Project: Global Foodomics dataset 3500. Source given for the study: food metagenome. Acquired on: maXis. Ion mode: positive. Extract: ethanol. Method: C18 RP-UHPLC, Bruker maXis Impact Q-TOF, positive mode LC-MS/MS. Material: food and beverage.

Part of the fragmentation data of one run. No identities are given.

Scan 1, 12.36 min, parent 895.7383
> 293.2047   302
> 573.4880   268
> 603.5419   131
> 613.4799   824
> 614.4900   276
> 615.4778   144
> 625.5118   312
> 667.5251   237
> 893.7122   325
> 895.7352   10000

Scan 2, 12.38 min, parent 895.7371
> 265.2515   91
> 293.2069   288
> 573.4898   125
> 603.5295   214
> 613.4795   877
> 614.4878   321
> 615.4852   106
> 625.5204   311
> 626.5248   130
> 893.7272   197
> 895.7385   10000

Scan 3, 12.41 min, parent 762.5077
> 101.0697   365
> 120.9655   4744
> 145.9948   645
> 164.0071   10000
> 182.0189   478
> 184.0711   399
> 263.2379   602
> 439.2218   1519
> 440.2264   453
> 457.2307   639
> 599.5046   5459
> 600.5052   2413
> 621.4862   7773
> 622.4902   3799
> 623.4954   782
> 629.5143   344
> 639.4948   335
> 719.4597   4270
> 720.4677   1455
> 721.4762   383
> 762.5072   6621

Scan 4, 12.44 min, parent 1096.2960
> 266.2609   321
> 309.2788   2117
> 310.2827   396
> 1092.2933   525
> 1092.7870   788
> 1093.3044   529
> 1093.8108   482
> 1096.2928   10000

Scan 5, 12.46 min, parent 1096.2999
> 309.2780   1239
> 310.2838   371
> 1092.2927   486
> 1092.7845   490
> 1093.2899   349
> 1096.2909   10000

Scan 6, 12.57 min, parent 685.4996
> 90.9769   486
> 617.5112   10000
> 618.5144   4849
> 619.5150   768
> 683.5268   498

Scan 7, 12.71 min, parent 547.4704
> 298.3471   2668
> 299.3508   1017
> 487.4499   1141
> 545.4063   1353
> 547.4709   10000

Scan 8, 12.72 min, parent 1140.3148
> 309.2780   1580
> 1137.3303   224
> 1137.8512   314
> 1140.3195   10000

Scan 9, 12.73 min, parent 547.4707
> 298.3468   1989
> 487.4494   1951
> 547.4674   10000

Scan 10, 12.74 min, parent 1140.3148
> 309.2776   1182
> 310.2847   526
> 1137.8331   195
> 1138.3243   147
> 1140.3193   10000

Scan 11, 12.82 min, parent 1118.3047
> 309.2773   1331
> 310.2810   258
> 1118.3053   10000

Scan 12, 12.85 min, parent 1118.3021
> 265.2549   204
> 309.2787   938
> 310.2811   399
> 1116.3174   244
> 1118.3063   10000
